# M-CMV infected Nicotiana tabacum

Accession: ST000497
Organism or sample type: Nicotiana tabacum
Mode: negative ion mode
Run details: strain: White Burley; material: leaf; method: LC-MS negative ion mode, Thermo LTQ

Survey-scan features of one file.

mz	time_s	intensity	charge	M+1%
337.5	366	1.1e3	-	-
918.6	366	9.9e2	-	-
224.2	366	9.8e2	-	-
680.6	366	9.2e2	-	-
415.2	366	3.7e3	-	-
353.5	366	3.3e3	-	-
623.7	366	2.1e3	-	-
945.5	366	1.7e3	1	56
596.4	366	1.5e3	-	-
440.7	366	1.3e3	-	-
515.6	366	8.3e2	-	-
826.6	367	4.2e3	-	-
667.6	367	3.2e3	-	-
523.5	367	1.7e3	-	-
504.8	367	1.5e3	-	-
305.3	367	1.5e3	-	-
426.6	367	1.4e3	-	-
639.5	367	1.4e3	-	-
842.4	367	8.6e2	-	-
240.2	367	7.1e2	-	-
807.7	367	3.4e3	-	-
508.1	367	2.7e3	-	-
861.6	367	2.6e3	1	72
803.3	367	2.0e3	-	-
779.9	367	1.8e3	1	63
452.7	367	1.7e3	-	-
572.6	367	1.6e3	-	-
643.6	367	1.3e3	-	-
951.1	367	1.1e3	-	-
409.5	368	4.6e3	1	33
507.5	368	3.9e3	-	-
370.9	368	3.9e3	-	-
390.8	368	3.9e3	-	-
327.4	368	3.7e3	-	-
788.8	368	3.5e3	-	-
892.5	368	2.7e3	-	-
703.7	368	2.4e3	-	-
160.2	368	2.4e3	-	-
955.7	368	2.1e3	-	-
957.4	368	1.7e3	-	-
